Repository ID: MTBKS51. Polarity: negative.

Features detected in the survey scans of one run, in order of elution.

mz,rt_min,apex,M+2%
703.064,1.25,4.1e1,-
362.018,1.26,2.3e1,-
160.008,1.27,1.3e1,-
665.102,1.27,1.0e1,-
1024.145,1.28,2.3e1,-
759.013,1.28,1.9e1,-
583.915,1.29,5.1e0,-
508.908,1.29,1.5e1,-
549.037,1.29,5.3e0,-
129.013,1.29,5.1e0,-
426.020,1.30,1.5e1,-
163.062,1.31,2.0e1,-
101.025,1.32,1.0e1,-
704.053,1.33,2.1e1,-
210.091,1.33,1.3e1,-
180.003,1.33,1.0e1,-
486.012,1.34,2.3e1,-
254.076,1.34,3.2e1,-
772.989,1.34,2.1e1,-
116.926,1.34,9.5e0,-
1114.033,1.35,1.7e1,-
160.014,1.35,1.3e1,-
421.014,1.35,1.2e1,-
920.862,1.35,4.1e0,-
358.479,1.36,2.1e1,-
807.924,1.36,1.9e1,-
1153.996,1.37,3.0e1,-
226.878,1.37,1.8e1,-
546.861,1.37,1.8e1,-
538.925,1.37,1.4e1,-
1056.114,1.37,1.0e1,-
1159.122,1.37,8.1e0,-
330.981,1.37,7.1e0,-
159.893,1.37,5.1e0,-
1152.030,1.38,3.7e1,-
1027.165,1.38,3.5e1,-
743.035,1.38,2.5e1,-
195.032,1.38,2.5e1,-
892.158,1.38,2.0e1,-
477.981,1.38,1.4e1,-
508.911,1.39,3.3e1,-
742.038,1.39,2.9e1,-
116.017,1.39,2.9e1,-
891.172,1.39,2.8e1,-
838.969,1.39,1.6e1,-
179.996,1.39,1.5e1,-
1383.150,1.39,6.1e0,-
1421.131,1.40,3.5e1,-
778.978,1.40,1.2e1,-
620.028,1.40,1.1e1,-
855.938,1.40,1.0e1,-
210.901,1.40,8.1e0,-
1134.024,1.40,1.8e1,-
145.054,1.40,1.3e1,-
687.089,1.41,2.3e1,-
195.977,1.41,1.8e1,-
870.921,1.41,1.5e1,-
102.949,1.41,5.1e0,-
554.926,1.42,2.9e1,-
1077.055,1.42,2.7e1,-
1129.032,1.42,2.2e1,-
357.501,1.42,1.4e1,-
162.988,1.42,6.1e0,-
338.067,1.43,3.1e1,-
721.032,1.44,3.6e1,-
668.070,1.44,2.2e1,-
427.996,1.44,1.8e1,-
1384.144,1.44,1.6e1,-
611.143,1.44,1.3e1,-
1162.076,1.44,1.1e1,-
179.887,1.44,5.1e0,-
690.038,1.45,3.2e1,-
555.932,1.45,1.4e1,-
1048.090,1.45,1.4e1,-
1028.129,1.45,3.6e1,34
354.066,1.45,3.1e1,-
1690.223,1.45,1.8e1,-
135.056,1.45,1.2e1,-
137.009,1.46,3.9e1,-
668.079,1.46,3.7e1,-
816.986,1.46,2.3e1,-
817.956,1.46,1.7e1,-
183.020,1.46,1.1e1,-
818.984,1.46,1.0e1,-
651.114,1.47,3.1e1,-
1100.065,1.47,1.5e1,-
716.035,1.47,1.3e1,-
146.047,1.47,9.7e0,-
441.983,1.47,7.6e0,-
338.065,1.48,3.9e1,-
687.091,1.48,3.0e1,-
315.000,1.48,2.1e1,-
1063.098,1.48,8.1e0,-
793.949,1.48,7.1e0,-
179.048,1.49,3.5e1,-
160.008,1.49,3.3e1,-
354.071,1.49,3.2e1,-
638.078,1.49,2.2e1,-
706.054,1.50,2.0e1,-
760.065,1.50,1.4e1,-
652.118,1.50,1.1e1,-
839.123,1.51,2.2e1,-
1124.057,1.51,6.1e0,-
341.110,1.51,1.4e1,-
1102.052,1.51,7.1e0,-
495.917,1.52,2.2e1,-
388.044,1.52,2.0e1,-
153.072,1.52,7.1e0,-
162.985,1.53,6.9e0,-
191.025,1.54,2.0e1,-
1059.107,1.54,1.8e1,-
102.947,1.54,7.1e0,-
869.927,1.55,1.0e1,-
1198.174,1.55,8.1e0,-
142.997,1.55,7.1e0,-
162.888,1.55,6.1e0,-
410.935,1.56,1.9e1,-
341.102,1.56,1.4e1,-
1138.010,1.56,9.1e0,-
479.923,1.56,9.1e0,-
111.007,1.57,2.9e1,-
899.089,1.57,2.5e1,-
509.916,1.57,1.3e1,-
196.881,1.57,7.1e0,-
852.957,1.58,1.3e1,-
988.225,1.58,1.0e1,-
637.103,1.59,2.4e1,-
540.906,1.59,1.8e1,-
410.945,1.60,2.6e1,-
773.991,1.60,2.4e1,-
180.000,1.60,2.0e1,-
475.937,1.60,1.0e1,-
394.035,1.60,5.3e0,-
400.004,1.61,1.9e1,-
688.016,1.61,1.4e1,-
477.970,1.61,1.1e1,-
152.897,1.62,3.3e1,-
226.880,1.62,1.4e1,-
1166.931,1.62,1.1e1,-
1100.083,1.62,2.9e1,-
330.984,1.62,2.2e1,-
807.946,1.62,2.2e1,-
970.170,1.62,1.8e1,-
1153.006,1.62,1.5e1,-
460.014,1.62,8.6e0,-
101.030,1.62,5.1e0,-
891.173,1.64,2.6e1,-
168.890,1.64,2.3e1,-
454.962,1.64,1.3e1,-
111.005,1.64,1.2e1,-
195.037,1.65,3.5e1,-
458.952,1.65,1.9e1,-
661.074,1.65,1.7e1,-
482.920,1.66,1.5e1,-
357.155,1.66,1.1e1,-
260.027,1.66,1.1e1,-
971.202,1.66,9.1e0,-
849.942,1.67,2.4e1,-
870.940,1.67,2.3e1,-
282.973,1.67,1.2e1,-
438.989,1.67,2.7e1,-
834.962,1.67,2.5e1,-
399.995,1.67,2.2e1,-
346.827,1.67,2.0e1,-
1139.024,1.67,1.5e1,-
523.011,1.67,1.4e1,-
1252.217,1.67,7.1e0,-
439.984,1.68,4.1e1,-
774.970,1.68,3.2e1,-
606.877,1.68,2.7e1,-
128.036,1.68,2.6e1,-
765.980,1.68,2.5e1,-
807.925,1.68,2.2e1,-
359.230,1.68,1.9e1,-
247.843,1.68,1.9e1,-
226.875,1.68,1.9e1,-
505.930,1.68,6.1e0,-
360.923,1.68,6.1e0,-
867.945,1.69,4.2e1,-
195.972,1.69,4.0e1,-
607.909,1.69,3.9e1,-
767.982,1.69,3.8e1,-
1137.019,1.69,2.5e1,-
797.028,1.69,2.5e1,-
775.983,1.69,1.2e1,-
101.027,1.69,1.0e1,-
119.033,1.69,6.1e0,-
600.042,1.69,6.1e0,-
508.912,1.70,3.4e1,-
1527.033,1.70,2.0e1,-
458.955,1.70,1.6e1,-
1153.987,1.70,1.4e1,-
1100.061,1.71,3.7e1,-
278.074,1.71,3.5e1,-
797.008,1.71,2.1e1,-
1226.997,1.71,1.6e1,-
179.886,1.71,1.6e1,-
763.126,1.71,1.1e1,-
813.983,1.71,1.0e1,-
920.853,1.71,7.1e0,-
